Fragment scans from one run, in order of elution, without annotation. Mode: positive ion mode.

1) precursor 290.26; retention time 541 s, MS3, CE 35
M/Z | Height
---: | ---:
127.036 | 5
170.017 | 3
185.116 | 10
203.040 | 18
204.128 | 4
214.213 | 3
216.078 | 4
221.318 | 12
224.243 | 4
254.106 | 10
261.211 | 49
272.312 | 100
273.232 | 71

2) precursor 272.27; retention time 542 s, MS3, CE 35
M/Z | Height
---: | ---:
83.817 | 11
170.280 | 11
184.116 | 7
185.283 | 67
201.083 | 27
203.181 | 100
254.458 | 9

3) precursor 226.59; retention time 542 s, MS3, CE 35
M/Z | Height
---: | ---:
217.716 | 100

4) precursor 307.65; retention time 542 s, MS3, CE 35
M/Z | Height
---: | ---:
134.890 | 3
199.662 | 4
289.754 | 9
291.704 | 5
298.680 | 100

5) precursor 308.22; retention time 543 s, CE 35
M/Z | Height
---: | ---:
129.117 | 4
170.149 | 6
185.173 | 8
188.093 | 5
203.111 | 9
216.220 | 5
234.242 | 14
239.205 | 10
254.249 | 7
272.164 | 64
273.302 | 4
290.232 | 100
291.191 | 5
298.863 | 19

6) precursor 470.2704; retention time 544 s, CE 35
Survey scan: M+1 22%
M/Z | Height
---: | ---:
185.185 | 6
232.124 | 16
261.021 | 8
272.210 | 11
293.245 | 5
332.305 | 7
350.392 | 10
360.294 | 6
365.154 | 7
378.333 | 5
383.398 | 8
416.263 | 9
434.350 | 69
452.444 | 100

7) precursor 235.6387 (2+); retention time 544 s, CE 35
M/Z | Height
---: | ---:
145.057 | 5
162.274 | 5
163.061 | 4
179.004 | 56
180.154 | 8
189.060 | 11
193.392 | 7
195.125 | 3
207.179 | 3
217.348 | 22
218.102 | 4
226.682 | 100
308.321 | 9

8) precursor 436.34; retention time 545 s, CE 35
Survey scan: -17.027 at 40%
M/Z | Height
---: | ---:
260.049 | 4
390.466 | 14
391.167 | 100
418.184 | 4
421.849 | 4

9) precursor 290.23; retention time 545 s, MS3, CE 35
M/Z | Height
---: | ---:
185.057 | 4
191.137 | 3
197.899 | 4
203.206 | 11
205.280 | 3
206.404 | 10
216.275 | 7
221.218 | 11
245.413 | 4
254.183 | 17
261.312 | 24
272.158 | 100
273.231 | 60

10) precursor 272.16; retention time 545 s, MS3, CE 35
M/Z | Height
---: | ---:
126.898 | 19
182.187 | 5
185.142 | 100
203.105 | 6
236.319 | 4
254.123 | 22
255.477 | 5

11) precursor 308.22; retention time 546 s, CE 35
M/Z | Height
---: | ---:
129.134 | 6
170.145 | 5
185.091 | 6
188.071 | 6
203.172 | 10
216.196 | 9
224.221 | 4
234.195 | 13
239.180 | 10
254.148 | 5
267.120 | 4
272.207 | 52
290.167 | 100
298.792 | 18

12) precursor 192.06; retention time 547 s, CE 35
M/Z | Height
---: | ---:
119.029 | 9
145.850 | 89
146.955 | 23
149.907 | 33
150.854 | 97
160.144 | 14
161.977 | 11
163.101 | 6
164.013 | 81
168.800 | 24
174.098 | 26
177.053 | 20
180.188 | 100
182.845 | 16

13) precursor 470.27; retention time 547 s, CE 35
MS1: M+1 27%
M/Z | Height
---: | ---:
194.226 | 5
198.144 | 10
232.266 | 13
239.066 | 21
272.120 | 8
332.300 | 15
362.072 | 7
365.034 | 6
396.467 | 10
434.325 | 63
447.057 | 10
452.343 | 100
455.553 | 12
456.399 | 8

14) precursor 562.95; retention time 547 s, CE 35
M/Z | Height
---: | ---:
471.189 | 100
475.495 | 47
516.363 | 60
517.535 | 42
536.812 | 40

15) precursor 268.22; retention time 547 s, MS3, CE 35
M/Z | Height
---: | ---:
212.095 | 100
252.117 | 6

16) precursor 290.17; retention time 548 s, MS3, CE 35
M/Z | Height
---: | ---:
170.079 | 33
184.183 | 6
203.342 | 8
217.139 | 19
219.319 | 21
254.281 | 14
261.375 | 36
272.209 | 100
273.310 | 48
275.301 | 22
280.761 | 26
285.427 | 19

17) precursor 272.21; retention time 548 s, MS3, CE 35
M/Z | Height
---: | ---:
95.183 | 3
155.137 | 6
181.962 | 5
183.809 | 6
185.163 | 100
201.113 | 23
203.123 | 29
207.341 | 4
224.379 | 3
236.252 | 6
254.345 | 46
255.239 | 10

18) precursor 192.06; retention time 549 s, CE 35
M/Z | Height
---: | ---:
122.907 | 5
124.134 | 13
132.081 | 8
145.925 | 27
150.006 | 11
150.900 | 100
156.137 | 31
163.976 | 5
168.870 | 33
170.900 | 10
173.987 | 17
174.938 | 10
180.100 | 33
188.774 | 14

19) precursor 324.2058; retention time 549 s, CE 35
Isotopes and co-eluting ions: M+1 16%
M/Z | Height
---: | ---:
268.141 | 100

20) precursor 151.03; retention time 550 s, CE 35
M/Z | Height
---: | ---:
107.034 | 12
107.921 | 15
111.854 | 29
123.076 | 37
133.109 | 100
145.840 | 25

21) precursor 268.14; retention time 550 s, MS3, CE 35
M/Z | Height
---: | ---:
212.123 | 100
252.204 | 6

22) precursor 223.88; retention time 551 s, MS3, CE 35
M/Z | Height
---: | ---:
182.915 | 100
200.795 | 25

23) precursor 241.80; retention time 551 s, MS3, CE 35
M/Z | Height
---: | ---:
223.832 | 100

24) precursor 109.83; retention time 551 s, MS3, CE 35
M/Z | Height
---: | ---:
65.883 | 100
82.000 | 17

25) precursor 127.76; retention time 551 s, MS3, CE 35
M/Z | Height
---: | ---:
109.774 | 100

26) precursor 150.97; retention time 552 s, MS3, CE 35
M/Z | Height
---: | ---:
109.947 | 100

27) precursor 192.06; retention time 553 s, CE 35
M/Z | Height
---: | ---:
69.933 | 6
119.111 | 5
120.003 | 16
135.853 | 9
139.098 | 9
145.858 | 15
147.157 | 10
147.986 | 6
150.954 | 62
156.016 | 100
163.997 | 58
170.174 | 3
174.142 | 10
178.185 | 9

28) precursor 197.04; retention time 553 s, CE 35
M/Z | Height
---: | ---:
94.900 | 18
112.058 | 54
139.146 | 10
152.905 | 22
155.960 | 35
168.189 | 16
169.062 | 69
174.026 | 12
174.813 | 16
176.225 | 92
179.162 | 100
179.988 | 14
185.078 | 95
190.960 | 14

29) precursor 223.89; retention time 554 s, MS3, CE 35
M/Z | Height
---: | ---:
182.927 | 100
200.874 | 24

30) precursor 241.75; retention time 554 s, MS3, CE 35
M/Z | Height
---: | ---:
223.873 | 100

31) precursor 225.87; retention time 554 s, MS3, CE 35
M/Z | Height
---: | ---:
184.070 | 4
184.911 | 100
202.785 | 24

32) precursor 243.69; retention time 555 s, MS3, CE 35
M/Z | Height
---: | ---:
119.695 | 10
225.979 | 100

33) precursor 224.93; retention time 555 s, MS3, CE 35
M/Z | Height
---: | ---:
182.930 | 8
183.884 | 100
201.830 | 24

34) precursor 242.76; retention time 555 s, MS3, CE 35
M/Z | Height
---: | ---:
224.825 | 100

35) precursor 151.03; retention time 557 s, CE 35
M/Z | Height
---: | ---:
109.847 | 100
127.840 | 8
130.387 | 6

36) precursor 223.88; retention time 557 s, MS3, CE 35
M/Z | Height
---: | ---:
182.942 | 100
200.916 | 25

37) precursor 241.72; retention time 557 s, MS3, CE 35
M/Z | Height
---: | ---:
224.009 | 100

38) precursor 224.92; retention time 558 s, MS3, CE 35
M/Z | Height
---: | ---:
183.042 | 12
183.885 | 100
201.353 | 10
201.982 | 18

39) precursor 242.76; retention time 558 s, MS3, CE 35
M/Z | Height
---: | ---:
99.809 | 7
127.655 | 4
224.915 | 100

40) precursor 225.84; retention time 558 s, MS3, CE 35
M/Z | Height
---: | ---:
183.919 | 3
184.909 | 100
202.799 | 23

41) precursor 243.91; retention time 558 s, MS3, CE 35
M/Z | Height
---: | ---:
225.911 | 100

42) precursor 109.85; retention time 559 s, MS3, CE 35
M/Z | Height
---: | ---:
65.792 | 100
81.857 | 22
87.009 | 4

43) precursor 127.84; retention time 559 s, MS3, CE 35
M/Z | Height
---: | ---:
109.964 | 100

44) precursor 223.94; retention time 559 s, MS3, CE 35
M/Z | Height
---: | ---:
182.985 | 100
200.886 | 25

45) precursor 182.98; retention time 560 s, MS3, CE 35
M/Z | Height
---: | ---:
138.900 | 100
155.018 | 34
173.133 | 4

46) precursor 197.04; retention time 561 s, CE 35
M/Z | Height
---: | ---:
71.924 | 8
94.980 | 6
111.106 | 7
124.871 | 19
137.019 | 7
150.888 | 40
151.930 | 16
153.018 | 100
155.142 | 50
155.823 | 54
168.848 | 41
169.953 | 18
179.042 | 57
186.820 | 23

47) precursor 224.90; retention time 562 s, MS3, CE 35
M/Z | Height
---: | ---:
182.997 | 11
183.891 | 100
201.767 | 21

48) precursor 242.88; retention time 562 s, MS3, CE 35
M/Z | Height
---: | ---:
224.950 | 100

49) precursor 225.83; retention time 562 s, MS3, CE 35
M/Z | Height
---: | ---:
184.084 | 4
184.997 | 100
202.813 | 24

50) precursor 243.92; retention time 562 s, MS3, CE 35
M/Z | Height
---: | ---:
225.947 | 100

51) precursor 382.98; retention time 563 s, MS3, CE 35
M/Z | Height
---: | ---:
336.998 | 100
354.874 | 48

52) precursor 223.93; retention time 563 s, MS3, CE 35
M/Z | Height
---: | ---:
182.931 | 100
200.887 | 43

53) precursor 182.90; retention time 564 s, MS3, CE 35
M/Z | Height
---: | ---:
138.890 | 100
154.907 | 32

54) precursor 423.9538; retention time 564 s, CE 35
M/Z | Height
---: | ---:
382.958 | 100
400.414 | 15

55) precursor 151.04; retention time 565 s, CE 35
M/Z | Height
---: | ---:
109.859 | 100
127.872 | 8
130.411 | 5

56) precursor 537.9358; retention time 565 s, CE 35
M/Z | Height
---: | ---:
424.097 | 8
425.153 | 7
467.050 | 5
490.951 | 10
491.992 | 100
493.117 | 23
509.029 | 11
510.008 | 28
511.065 | 3
517.185 | 4
519.606 | 3
523.939 | 3

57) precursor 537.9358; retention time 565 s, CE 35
M/Z | Height
---: | ---:
424.943 | 9
426.076 | 6
467.028 | 11
473.012 | 3
482.131 | 4
491.968 | 7
492.957 | 100
494.053 | 15
510.211 | 8
510.871 | 30

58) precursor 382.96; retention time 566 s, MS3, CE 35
M/Z | Height
---: | ---:
336.933 | 100
354.933 | 35
372.576 | 5

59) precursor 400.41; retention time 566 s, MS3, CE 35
M/Z | Height
---: | ---:
256.203 | 37
379.148 | 100

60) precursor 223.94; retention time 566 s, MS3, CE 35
M/Z | Height
---: | ---:
179.946 | 12
182.958 | 100
200.831 | 14

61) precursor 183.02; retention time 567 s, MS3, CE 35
M/Z | Height
---: | ---:
109.052 | 11
138.786 | 100
154.844 | 76

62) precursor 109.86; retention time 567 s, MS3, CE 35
M/Z | Height
---: | ---:
65.852 | 100
68.944 | 5
81.932 | 34

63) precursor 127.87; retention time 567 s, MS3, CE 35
M/Z | Height
---: | ---:
109.931 | 100

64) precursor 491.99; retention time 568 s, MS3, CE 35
M/Z | Height
---: | ---:
377.782 | 7
390.118 | 4
417.283 | 4
417.987 | 100
418.995 | 22
436.087 | 31
436.948 | 6
453.986 | 9
464.085 | 12
481.910 | 4
482.926 | 6

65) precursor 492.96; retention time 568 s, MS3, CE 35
M/Z | Height
---: | ---:
378.908 | 3
418.983 | 100
420.078 | 6
437.015 | 11
454.959 | 3
464.900 | 10
483.069 | 5

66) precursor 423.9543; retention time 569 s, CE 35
M/Z | Height
---: | ---:
309.274 | 5
310.042 | 6
311.043 | 4
327.732 | 3
382.861 | 100
400.444 | 15

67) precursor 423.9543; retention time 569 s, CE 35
M/Z | Height
---: | ---:
309.188 | 7
311.059 | 46
311.926 | 6
328.854 | 18
351.033 | 5
352.974 | 20
368.779 | 4
370.871 | 4
378.962 | 9
380.732 | 5
383.062 | 16
383.976 | 100
401.460 | 17
407.220 | 9

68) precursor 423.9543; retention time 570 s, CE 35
M/Z | Height
---: | ---:
311.082 | 6
311.993 | 5
313.014 | 28
330.126 | 8
352.961 | 3
353.787 | 3
370.070 | 3
380.047 | 5
383.806 | 7
384.916 | 100
402.271 | 11
402.936 | 3

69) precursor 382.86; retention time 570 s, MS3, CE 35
M/Z | Height
---: | ---:
336.974 | 100
354.792 | 34
372.636 | 4

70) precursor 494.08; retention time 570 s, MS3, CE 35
M/Z | Height
---: | ---:
380.026 | 6
419.954 | 100
420.880 | 3
438.146 | 13
439.059 | 3
456.204 | 10
466.132 | 9

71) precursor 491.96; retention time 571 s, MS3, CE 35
M/Z | Height
---: | ---:
378.266 | 4
418.023 | 100
419.119 | 41
436.030 | 34
454.073 | 20
483.346 | 5
484.731 | 3

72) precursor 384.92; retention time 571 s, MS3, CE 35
M/Z | Height
---: | ---:
339.030 | 100
356.908 | 31

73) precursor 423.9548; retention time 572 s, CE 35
M/Z | Height
---: | ---:
311.024 | 4
312.206 | 12
312.971 | 20
330.217 | 4
383.922 | 4
384.961 | 100
402.380 | 13
403.276 | 4
407.798 | 3

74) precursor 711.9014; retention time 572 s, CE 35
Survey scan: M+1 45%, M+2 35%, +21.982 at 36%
M/Z | Height
---: | ---:
328.885 | 24
346.380 | 35
537.051 | 30
565.990 | 55
582.606 | 29
597.273 | 39
599.004 | 44
612.769 | 22
615.105 | 40
616.976 | 31
639.810 | 34
643.033 | 31
665.977 | 100
671.165 | 47

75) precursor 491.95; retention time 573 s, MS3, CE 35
M/Z | Height
---: | ---:
377.773 | 5
395.213 | 4
417.952 | 100
419.132 | 24
435.178 | 4
436.056 | 20
436.963 | 7
453.778 | 12
463.980 | 19

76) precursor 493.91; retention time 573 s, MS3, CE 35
M/Z | Height
---: | ---:
378.011 | 5
379.961 | 6
419.973 | 100
420.993 | 6
437.934 | 30
466.062 | 12
484.182 | 6

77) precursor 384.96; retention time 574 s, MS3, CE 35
M/Z | Height
---: | ---:
339.042 | 100
356.836 | 34

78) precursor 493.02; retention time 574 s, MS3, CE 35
M/Z | Height
---: | ---:
378.951 | 10
396.976 | 4
418.920 | 100
420.002 | 9
437.028 | 20
464.975 | 11

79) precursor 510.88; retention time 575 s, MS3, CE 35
M/Z | Height
---: | ---:
493.064 | 100
501.068 | 4

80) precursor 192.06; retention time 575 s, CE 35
M/Z | Height
---: | ---:
62.921 | 29
136.003 | 12
156.038 | 49
173.971 | 100

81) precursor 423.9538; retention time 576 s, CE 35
M/Z | Height
---: | ---:
310.117 | 3
311.035 | 11
383.154 | 11
383.980 | 100

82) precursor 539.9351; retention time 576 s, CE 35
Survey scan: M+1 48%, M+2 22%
M/Z | Height
---: | ---:
327.342 | 4
424.898 | 11
425.902 | 7
427.089 | 9
467.991 | 9
492.934 | 17
494.027 | 100
494.752 | 8
498.696 | 6
511.900 | 48
512.808 | 5
521.771 | 5

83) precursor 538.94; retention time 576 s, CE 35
M/Z | Height
---: | ---:
424.959 | 14
426.033 | 3
466.965 | 7
492.120 | 14
493.015 | 100
494.086 | 9
509.754 | 6
510.950 | 36

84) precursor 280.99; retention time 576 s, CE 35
M/Z | Height
---: | ---:
194.957 | 11
208.090 | 4
211.112 | 5
235.265 | 11
236.002 | 3
236.910 | 5
239.902 | 95
260.225 | 100
262.281 | 8
263.038 | 7
265.130 | 19
268.794 | 43

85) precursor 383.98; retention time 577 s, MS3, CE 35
M/Z | Height
---: | ---:
338.003 | 100
355.754 | 37
372.624 | 6

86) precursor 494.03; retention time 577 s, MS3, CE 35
M/Z | Height
---: | ---:
379.160 | 9
380.210 | 3
419.158 | 11
419.949 | 100
420.909 | 4
437.909 | 32
438.886 | 3
465.980 | 14
466.755 | 3

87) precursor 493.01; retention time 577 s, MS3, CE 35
M/Z | Height
---: | ---:
378.882 | 11
418.942 | 100
420.029 | 8
436.968 | 28
454.918 | 6
465.004 | 14
483.022 | 5

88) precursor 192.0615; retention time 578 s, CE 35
M/Z | Height
---: | ---:
129.045 | 13
147.904 | 7
149.914 | 16
151.048 | 100
164.130 | 5
174.006 | 15
187.096 | 28

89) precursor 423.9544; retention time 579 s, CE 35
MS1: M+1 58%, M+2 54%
M/Z | Height
---: | ---:
311.117 | 13
352.958 | 5
383.309 | 10
383.923 | 100
401.038 | 10
401.731 | 7

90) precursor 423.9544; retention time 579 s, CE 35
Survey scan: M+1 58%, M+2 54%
M/Z | Height
---: | ---:
198.907 | 4
310.931 | 7
311.955 | 11
312.997 | 49
329.872 | 5
330.843 | 4
353.871 | 5
384.811 | 100
402.175 | 9

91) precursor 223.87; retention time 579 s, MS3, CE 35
M/Z | Height
---: | ---:
182.906 | 100
200.826 | 25

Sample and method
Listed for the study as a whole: food metagenome, blank sample
Acquired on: LTQ-FT (Thermo Fisher Scientific)
Sample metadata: food: Bread; organism: food metagenome
Data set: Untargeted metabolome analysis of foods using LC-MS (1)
